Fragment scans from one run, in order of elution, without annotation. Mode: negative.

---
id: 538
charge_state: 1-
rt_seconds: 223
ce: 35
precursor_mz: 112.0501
mz_values: [112.0501, 68.9943, 96.9632, 58.9815]
intensity_values: [999, 58, 6, 5]

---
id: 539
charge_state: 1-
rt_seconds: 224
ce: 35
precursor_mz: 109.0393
mz_values: [83.0123, 71.0125, 87.0071, 83.8994]
intensity_values: [999, 563, 404, 349]

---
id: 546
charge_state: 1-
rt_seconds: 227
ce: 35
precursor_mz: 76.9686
mz_values: [76.9685, 59.9658]
intensity_values: [999, 8]

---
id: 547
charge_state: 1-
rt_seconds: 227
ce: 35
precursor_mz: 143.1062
mz_values: [143.1062, 99.0436, 99.0548, 58.0283, 99.0802, 83.0487, 97.0791]
intensity_values: [999, 70, 63, 41, 24, 21, 20]

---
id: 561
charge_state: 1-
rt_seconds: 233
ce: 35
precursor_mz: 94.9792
mz_values: [76.9686, 94.9791]
intensity_values: [999, 631]

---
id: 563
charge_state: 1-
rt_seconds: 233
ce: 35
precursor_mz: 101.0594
mz_values: [101.0593, 56.9944, 60.9917, 73.0281, 61.9869, 80.0103, 64.9906]
intensity_values: [999, 69, 55, 12, 12, 10, 8]

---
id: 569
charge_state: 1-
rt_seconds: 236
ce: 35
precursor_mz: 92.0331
mz_values: [92.0330, 65.0130, 74.0224, 73.0101, 75.9888, 71.8858, 74.9891, 71.0810]
intensity_values: [999, 34, 33, 22, 17, 10, 10, 8]

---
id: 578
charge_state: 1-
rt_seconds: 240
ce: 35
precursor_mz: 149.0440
mz_values: [75.0073, 149.0439, 131.0335, 121.0281, 107.0491, 52.0828, 67.0285, 55.9918, 53.0367, 50.9849]
intensity_values: [999, 729, 224, 217, 104, 88, 85, 79, 73, 60]

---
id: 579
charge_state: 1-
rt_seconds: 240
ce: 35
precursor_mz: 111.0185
mz_values: [68.9942, 94.9792, 72.0075, 69.0328]
intensity_values: [999, 125, 87, 67]

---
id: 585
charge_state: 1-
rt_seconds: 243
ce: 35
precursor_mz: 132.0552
mz_values: [115.9192, 116.9192, 91.0288, 68.9942, 59.0123, 63.0588, 107.0347, 65.0129]
intensity_values: [999, 90, 56, 38, 35, 34, 31, 29]

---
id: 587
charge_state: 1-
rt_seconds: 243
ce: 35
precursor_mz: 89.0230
mz_values: [89.0229, 71.0123, 87.0073]
intensity_values: [999, 38, 24]

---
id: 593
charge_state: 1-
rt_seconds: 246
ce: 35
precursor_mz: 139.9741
mz_values: [73.0279, 113.9332, 78.9577, 95.9840, 76.9083, 59.9360]
intensity_values: [999, 351, 309, 245, 228, 169]

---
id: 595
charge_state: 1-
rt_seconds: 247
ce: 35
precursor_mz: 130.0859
mz_values: [130.0858, 130.0401, 130.1059]
intensity_values: [999, 9, 7]

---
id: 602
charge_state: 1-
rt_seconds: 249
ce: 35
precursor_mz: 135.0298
mz_values: [135.0297, 92.0239, 65.0130]
intensity_values: [999, 569, 21]

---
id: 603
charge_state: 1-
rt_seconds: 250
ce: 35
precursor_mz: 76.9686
mz_values: [76.9685, 59.9659]
intensity_values: [999, 5]

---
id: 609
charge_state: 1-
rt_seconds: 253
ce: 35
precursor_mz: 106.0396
mz_values: [106.0395, 65.0131, 64.0178, 77.9901]
intensity_values: [999, 161, 81, 12]

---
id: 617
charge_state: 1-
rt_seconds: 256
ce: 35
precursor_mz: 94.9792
mz_values: [76.9685, 94.9791]
intensity_values: [999, 541]

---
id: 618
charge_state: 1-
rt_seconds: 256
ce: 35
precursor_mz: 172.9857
mz_values: [134.0219, 172.9856, 154.9459, 87.0548, 74.0231, 131.0808, 111.0798, 134.9711, 155.9458, 130.0483, 93.0330, 76.9683]
intensity_values: [999, 863, 634, 276, 60, 46, 44, 32, 25, 24, 23, 21]

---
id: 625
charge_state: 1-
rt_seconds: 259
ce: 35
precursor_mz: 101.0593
mz_values: [74.0230, 72.0076, 85.0279, 59.0125, 53.9260]
intensity_values: [999, 939, 387, 362, 340]

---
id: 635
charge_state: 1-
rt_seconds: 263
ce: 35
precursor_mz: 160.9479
mz_values: [60.9916, 72.9682, 95.9843, 116.9581, 71.0123, 143.0339, 59.0124, 73.0279]
intensity_values: [999, 487, 195, 121, 62, 33, 32, 28]

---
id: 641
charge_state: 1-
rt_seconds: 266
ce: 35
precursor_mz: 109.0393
mz_values: [83.0123, 68.0125, 69.0745, 59.9126]
intensity_values: [999, 235, 202, 187]

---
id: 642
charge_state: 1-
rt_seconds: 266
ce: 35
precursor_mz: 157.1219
mz_values: [157.1219, 134.0217, 113.0590, 59.0123, 130.0393, 60.9916, 114.0908, 128.0335, 56.9942, 113.0960, 65.0131, 137.8688, 89.0035, 87.0103]
intensity_values: [999, 111, 93, 70, 42, 33, 33, 30, 26, 21, 19, 17, 14, 13]

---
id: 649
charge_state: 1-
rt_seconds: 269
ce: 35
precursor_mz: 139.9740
mz_values: [73.0279, 95.9842, 78.9575, 94.8911, 60.9915, 57.0255]
intensity_values: [999, 615, 374, 251, 235, 215]

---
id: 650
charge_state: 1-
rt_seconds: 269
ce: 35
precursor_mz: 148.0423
mz_values: [89.0228, 71.0123, 75.0071, 131.0334, 87.0071, 103.0384, 101.0423, 100.0391, 121.0278, 73.0281, 71.0157, 66.0201, 70.0094]
intensity_values: [999, 215, 214, 172, 146, 115, 82, 60, 57, 45, 45, 44, 40]

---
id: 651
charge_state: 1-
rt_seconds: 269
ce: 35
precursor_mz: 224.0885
mz_values: [93.0442, 141.2117, 218.6299, 92.1328, 53.6696, 51.3103]
intensity_values: [999, 485, 439, 425, 409, 391]

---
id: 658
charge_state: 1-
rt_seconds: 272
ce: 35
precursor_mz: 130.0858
mz_values: [130.0858]
intensity_values: [999]

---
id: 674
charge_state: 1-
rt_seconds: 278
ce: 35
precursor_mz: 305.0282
mz_values: [172.9857, 135.0297, 134.0217, 92.0239, 130.0859, 71.0123]
intensity_values: [999, 700, 79, 54, 43, 34]

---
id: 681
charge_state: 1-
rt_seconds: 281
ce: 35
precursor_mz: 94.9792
mz_values: [76.9685, 94.9791]
intensity_values: [999, 526]

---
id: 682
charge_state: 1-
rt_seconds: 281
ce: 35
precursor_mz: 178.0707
mz_values: [60.9917, 116.0703, 79.9559, 59.9837, 122.9659, 138.9997]
intensity_values: [999, 59, 56, 31, 21, 20]

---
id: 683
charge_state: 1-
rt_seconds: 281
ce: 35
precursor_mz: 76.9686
mz_values: [76.9685, 59.9659]
intensity_values: [999, 7]

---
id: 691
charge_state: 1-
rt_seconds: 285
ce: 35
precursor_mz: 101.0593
mz_values: [59.0125, 73.0280, 79.8739, 74.9895]
intensity_values: [999, 283, 85, 83]

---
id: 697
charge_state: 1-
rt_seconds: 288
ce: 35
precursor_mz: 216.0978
mz_values: [79.3160, 80.5121, 110.7764, 214.5549, 180.6741, 77.7197, 65.4911, 84.2476, 51.8993]
intensity_values: [999, 904, 889, 851, 818, 802, 703, 694, 610]

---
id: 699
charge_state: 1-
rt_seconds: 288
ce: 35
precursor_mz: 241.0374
mz_values: [241.0374, 130.0647, 161.0468, 129.0571, 157.0758, 72.0076, 102.0544, 86.0230]
intensity_values: [999, 861, 267, 78, 76, 70, 20, 19]

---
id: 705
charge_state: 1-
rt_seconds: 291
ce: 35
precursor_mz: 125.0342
mz_values: [81.0443, 125.0342, 79.9561, 82.0391, 105.8478, 83.9913]
intensity_values: [999, 169, 70, 47, 40, 40]

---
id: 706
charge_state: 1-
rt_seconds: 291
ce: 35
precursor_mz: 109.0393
mz_values: [83.0125, 91.1745, 67.0285, 60.7577, 67.0175, 72.7075, 54.3371, 57.8128]
intensity_values: [999, 246, 178, 148, 142, 137, 131, 118]

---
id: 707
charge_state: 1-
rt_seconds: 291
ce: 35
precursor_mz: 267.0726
mz_values: [135.0297, 267.0725]
intensity_values: [999, 167]

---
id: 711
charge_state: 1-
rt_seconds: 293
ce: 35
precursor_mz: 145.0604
mz_values: [88.0388, 145.0603, 101.0704, 118.0399, 73.0392, 56.9943, 101.0593, 84.0439, 74.0232, 71.0124, 115.0021, 127.0492, 59.0121, 83.0487, 87.0071, 60.9916, 53.9303]
intensity_values: [999, 549, 351, 141, 140, 140, 95, 71, 69, 62, 56, 42, 40, 38, 31, 25, 20]

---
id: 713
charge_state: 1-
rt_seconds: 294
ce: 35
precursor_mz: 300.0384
mz_values: [198.9904, 138.9691, 96.9586, 300.0382, 180.9800, 116.0701, 138.9401, 156.9504, 80.9637, 102.0546, 59.9838, 100.0391, 86.0231]
intensity_values: [999, 759, 552, 298, 200, 88, 62, 43, 36, 35, 31, 28, 22]

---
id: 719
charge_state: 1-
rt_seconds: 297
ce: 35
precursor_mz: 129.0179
mz_values: [67.0174, 58.9924, 57.0332, 68.9942, 85.0280, 129.0178, 71.0124, 99.0072, 85.0642, 83.0122, 83.0485, 111.0439, 58.0285, 59.9253]
intensity_values: [999, 360, 319, 303, 192, 111, 48, 46, 43, 30, 29, 25, 24, 21]

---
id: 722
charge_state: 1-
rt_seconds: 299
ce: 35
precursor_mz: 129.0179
mz_values: [91.0287, 89.0129, 87.0435, 74.0232, 67.0286, 87.0549, 88.0386, 70.0280, 105.0449, 71.0119, 65.0130, 72.0076, 85.0645, 74.9124]
intensity_values: [999, 641, 612, 461, 436, 436, 354, 305, 289, 286, 275, 256, 248, 200]

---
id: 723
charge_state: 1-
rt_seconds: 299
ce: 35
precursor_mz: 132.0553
mz_values: [115.9192, 87.0436, 65.0129, 80.9637, 107.0237, 68.9942, 106.0396, 92.0241, 67.0285, 91.0285, 64.0460, 55.9605]
intensity_values: [999, 306, 209, 176, 146, 130, 127, 105, 92, 91, 89, 69]

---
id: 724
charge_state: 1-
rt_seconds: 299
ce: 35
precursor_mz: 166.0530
mz_values: [166.0528, 79.9558, 80.9636, 68.9941]
intensity_values: [999, 389, 31, 10]

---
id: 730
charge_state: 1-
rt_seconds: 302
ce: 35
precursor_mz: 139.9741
mz_values: [95.9841, 60.9915, 73.0281, 78.9577, 56.9944, 121.9702, 72.9681, 124.1571, 96.0436]
intensity_values: [999, 491, 398, 256, 248, 181, 174, 163, 146]

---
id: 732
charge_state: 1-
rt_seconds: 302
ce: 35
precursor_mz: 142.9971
mz_values: [118.0395, 88.0390, 101.0591, 115.0021, 56.9943, 101.0705, 83.0487, 126.0544, 71.0123, 127.0019, 57.0331, 55.0172, 83.0125, 104.0471, 87.0074, 50.9165]
intensity_values: [999, 591, 502, 436, 343, 331, 320, 312, 227, 217, 145, 130, 123, 121, 121, 96]

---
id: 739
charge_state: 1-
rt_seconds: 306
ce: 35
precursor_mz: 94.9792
mz_values: [76.9685, 94.9791]
intensity_values: [999, 533]

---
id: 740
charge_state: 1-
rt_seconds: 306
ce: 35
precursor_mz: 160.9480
mz_values: [60.9917, 72.9682, 95.9842, 116.9580]
intensity_values: [999, 473, 220, 111]

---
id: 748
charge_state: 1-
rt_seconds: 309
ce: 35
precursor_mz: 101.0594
mz_values: [59.0124, 71.0125, 73.0282, 74.9164, 57.0331]
intensity_values: [999, 460, 456, 373, 335]

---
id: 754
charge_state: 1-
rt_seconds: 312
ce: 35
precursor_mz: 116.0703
mz_values: [116.0702, 60.9917, 72.9683, 95.9842]
intensity_values: [999, 92, 35, 7]

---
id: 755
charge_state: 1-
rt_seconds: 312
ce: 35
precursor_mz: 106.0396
mz_values: [106.0396, 65.0131, 64.0179, 79.0286, 75.9770]
intensity_values: [999, 189, 77, 17, 9]

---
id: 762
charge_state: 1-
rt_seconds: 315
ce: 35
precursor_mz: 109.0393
mz_values: [83.0123, 83.0488, 91.1964, 55.8116]
intensity_values: [999, 171, 117, 97]

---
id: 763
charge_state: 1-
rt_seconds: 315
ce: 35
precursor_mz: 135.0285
mz_values: [75.0073, 135.0283, 72.9917, 117.0179, 89.0229, 71.0123, 59.0124]
intensity_values: [999, 683, 149, 82, 39, 26, 25]

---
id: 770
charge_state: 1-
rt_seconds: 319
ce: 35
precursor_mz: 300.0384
mz_values: [198.9904, 138.9691, 96.9586, 300.0381, 180.9798, 100.0390, 79.9560, 78.9173, 80.9638]
intensity_values: [999, 716, 587, 374, 203, 43, 32, 21, 21]

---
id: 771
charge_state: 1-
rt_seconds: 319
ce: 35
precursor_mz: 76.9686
mz_values: [76.9686, 59.9658]
intensity_values: [999, 6]

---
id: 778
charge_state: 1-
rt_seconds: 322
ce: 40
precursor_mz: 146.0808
mz_values: [87.0071, 71.0124, 59.0123, 85.0277, 57.0329, 119.0233, 129.0183, 105.0445, 89.0227, 106.0393, 65.0132, 75.0073]
intensity_values: [999, 871, 670, 657, 632, 619, 591, 512, 455, 446, 435, 417]

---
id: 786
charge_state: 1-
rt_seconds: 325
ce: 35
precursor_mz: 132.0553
mz_values: [115.9192, 103.0022, 59.0124, 91.0285, 65.0131, 106.0401, 116.9194, 76.9684, 107.0236, 94.9792, 115.0017, 92.0244, 71.0123, 66.0082, 82.0400, 70.8822]
intensity_values: [999, 379, 263, 204, 187, 173, 130, 116, 108, 97, 89, 87, 87, 87, 78, 76]

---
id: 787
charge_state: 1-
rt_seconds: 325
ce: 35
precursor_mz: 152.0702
mz_values: [110.0233, 122.0359, 152.0701, 82.0283, 109.0393, 81.0279, 68.9927, 81.0444]
intensity_values: [999, 771, 397, 350, 305, 273, 265, 258]

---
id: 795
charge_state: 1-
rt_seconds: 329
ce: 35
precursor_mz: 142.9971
mz_values: [118.0396, 101.0594, 56.9943, 71.0124, 115.0022, 83.0488, 87.0072, 118.0315, 77.0131, 137.1242, 60.9917, 115.8464, 86.9958, 110.9383]
intensity_values: [999, 624, 533, 479, 333, 329, 149, 145, 122, 121, 116, 114, 103, 100]

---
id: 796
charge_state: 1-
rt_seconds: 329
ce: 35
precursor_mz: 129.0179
mz_values: [91.0287, 87.0436, 65.0130, 105.0444, 114.0179, 67.0286, 89.0128, 59.9837, 85.0644, 112.0844, 50.0425, 52.9304]
intensity_values: [999, 717, 479, 477, 463, 452, 412, 361, 322, 182, 176, 172]

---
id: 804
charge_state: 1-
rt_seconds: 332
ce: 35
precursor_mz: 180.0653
mz_values: [163.0386, 180.0652, 119.0487, 72.0076, 93.0331, 74.0233, 164.0420, 107.0488, 106.0406, 134.0592, 162.0546]
intensity_values: [999, 945, 586, 337, 245, 43, 30, 29, 27, 26, 20]

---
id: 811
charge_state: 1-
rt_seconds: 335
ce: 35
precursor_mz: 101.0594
mz_values: [59.0123, 65.6101, 81.1109, 73.8592, 60.4908, 82.3057, 88.3789, 60.7225, 57.4479]
intensity_values: [999, 659, 592, 580, 567, 553, 548, 477, 463]

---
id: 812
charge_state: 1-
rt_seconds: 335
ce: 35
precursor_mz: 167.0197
mz_values: [167.0196, 124.0137, 96.0188, 69.0079, 97.0027, 142.0245, 79.9558, 68.9943]
intensity_values: [999, 669, 96, 34, 25, 22, 19, 14]

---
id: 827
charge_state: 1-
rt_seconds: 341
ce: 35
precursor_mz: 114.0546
mz_values: [114.0545, 66.0336, 86.0232]
intensity_values: [999, 20, 9]

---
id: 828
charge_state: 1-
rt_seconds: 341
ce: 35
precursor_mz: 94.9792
mz_values: [76.9685, 94.9791]
intensity_values: [999, 500]

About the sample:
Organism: Mus musculus
Acquired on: Thermo Q Exactive Orbitrap
Run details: genotype: Akita (diabetic dam); method: HILIC, polarity switching, 13C-glucose tracing; material: placenta; chromatography: HILIC; SeQuant ZIC-HILIC (150 x 2.1mm,5um)
Title: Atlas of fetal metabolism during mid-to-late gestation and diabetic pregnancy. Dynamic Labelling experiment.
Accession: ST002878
